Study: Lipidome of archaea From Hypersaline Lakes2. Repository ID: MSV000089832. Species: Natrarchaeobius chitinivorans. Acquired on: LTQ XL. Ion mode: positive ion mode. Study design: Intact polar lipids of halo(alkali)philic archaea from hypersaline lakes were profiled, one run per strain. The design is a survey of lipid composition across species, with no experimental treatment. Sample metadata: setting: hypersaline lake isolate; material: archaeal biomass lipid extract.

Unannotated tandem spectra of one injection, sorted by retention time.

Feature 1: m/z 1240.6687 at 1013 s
strong (>30%): 431.2545 517.2401 603.1951 689.2816 775.1727 861.2079 947.2388 1137.2395 1205.2979 1223.2380

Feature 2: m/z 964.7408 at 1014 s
strong (>30%): 241.0096 326.9926 345.2435 412.9662 535.2137 584.9477 670.9566 756.7388 929.5318 947.7364

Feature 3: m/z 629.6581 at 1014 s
strong (>30%): 577.9842 611.9315
medium (5-30%): 173.1451 259.2451 345.1622 525.8380 568.7092 569.3958 578.9512 612.7619

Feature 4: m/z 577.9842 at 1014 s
strong (>30%): 534.8210
medium (5-30%): 173.0666 259.2061 345.2897 482.8592 525.7012 526.4011 535.8481 560.2459 569.0126

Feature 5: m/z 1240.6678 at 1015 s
strong (>30%): 345.2004 431.1627 517.2488 603.3121 689.1622 775.2352 861.2277 947.1320 1137.2443 1223.1631

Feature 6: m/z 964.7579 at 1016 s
strong (>30%): 241.0142 326.9838 345.1394 431.2502 499.0837 585.1532 671.0428 757.1479 930.4167 947.0941

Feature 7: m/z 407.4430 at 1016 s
strong (>30%): 360.3847
weak (<5%): 362.3877

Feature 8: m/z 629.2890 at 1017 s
strong (>30%): 577.7114 578.3717 611.6241 612.4459
medium (5-30%): 259.1832 345.2407 534.9147 568.7195 569.4235 593.5175

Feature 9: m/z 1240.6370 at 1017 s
strong (>30%): 345.1949 431.2012 517.2457 603.1758 689.1003 775.2115 861.2514 1137.2981 1205.2616 1223.3589

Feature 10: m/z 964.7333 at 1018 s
strong (>30%): 240.9431 326.8693 412.8201 431.2990 498.9572 584.8219 670.6584 757.0898 945.5850 947.7979

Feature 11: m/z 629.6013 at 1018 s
strong (>30%): 259.2051 568.7493 577.7009 578.4092 611.6854 612.3412
medium (5-30%): 345.1182 534.9796 569.4738 613.2551

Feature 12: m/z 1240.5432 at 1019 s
strong (>30%): 431.1224 517.1842 603.2177 689.3088 775.2570 861.2216 947.2398 1137.3761 1205.3553 1223.3392

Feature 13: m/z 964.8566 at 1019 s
strong (>30%): 240.8013 326.9509 535.2235 584.6019 689.1971 756.9480 775.1796 928.8078 929.6563 947.6514

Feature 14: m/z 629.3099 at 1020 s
strong (>30%): 577.7093 578.4562 611.6711 612.4997
medium (5-30%): 259.2183 345.2455 525.7235 534.6281 568.9893 610.9890

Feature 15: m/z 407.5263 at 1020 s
strong (>30%): 361.4227
medium (5-30%): 362.4312 391.4494
weak (<5%): 239.1508 363.3652

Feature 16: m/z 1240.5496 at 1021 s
strong (>30%): 345.2852 431.1968 517.2725 603.2369 670.9331 689.2209 775.2450 861.2226 1137.1797 1205.2886

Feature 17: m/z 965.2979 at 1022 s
strong (>30%): 240.9733 326.9193 498.7733 670.9669 756.9281 929.2297 947.5812
medium (5-30%): 431.2244 585.1354 603.3159

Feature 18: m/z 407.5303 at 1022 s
strong (>30%): 360.3974

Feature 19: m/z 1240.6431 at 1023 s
strong (>30%): 345.1707 431.1246 517.3200 603.2553 689.2755 775.2425 861.1759 947.1855 1137.2659 1223.2433

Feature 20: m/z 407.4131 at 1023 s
strong (>30%): 360.3841
medium (5-30%): 361.4294

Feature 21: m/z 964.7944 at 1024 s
strong (>30%): 241.2118 327.0312 431.1906 517.1533 584.7783 671.1988 724.2919 946.6743 947.5793 962.8083

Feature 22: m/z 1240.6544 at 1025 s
strong (>30%): 431.1837 517.2188 603.2822 689.2198 775.1639 861.1857 947.3117 1137.2732 1205.2329 1223.3363

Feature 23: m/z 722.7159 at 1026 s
strong (>30%): 340.4074 670.9512 705.0145 706.0416
medium (5-30%): 259.2327 384.2840 661.7105 662.4539 671.8295 703.6948

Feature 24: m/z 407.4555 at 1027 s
strong (>30%): 360.4227

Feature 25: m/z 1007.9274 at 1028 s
strong (>30%): 240.8552 326.9519 345.2769 498.9355 671.0154 724.3801 757.0338 971.7990 989.5978 1005.5115

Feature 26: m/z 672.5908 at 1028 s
strong (>30%): 510.4521 620.8135 653.4214 654.6328 655.5837
medium (5-30%): 259.1577 345.3110 492.5313 611.7116 621.6335

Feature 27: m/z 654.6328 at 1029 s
strong (>30%): 373.3981 474.5254 492.5768 635.3851
medium (5-30%): 284.3523 374.3817 476.6682 612.1184 617.3740 636.4724

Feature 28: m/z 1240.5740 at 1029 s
strong (>30%): 431.1068 517.2167 603.2758 689.3499 707.2365 757.1821 775.3209 861.2256 1033.0808 1137.2704

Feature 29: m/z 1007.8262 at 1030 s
strong (>30%): 517.2724 1005.8343
medium (5-30%): 241.0037 327.2173 498.9575 584.6021 724.3408 989.2812 990.1570 991.1277

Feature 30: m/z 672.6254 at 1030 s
strong (>30%): 620.9203 654.8259
medium (5-30%): 259.1740 492.5862 510.3850 611.6005 612.3722 621.8586 653.5495 655.9164
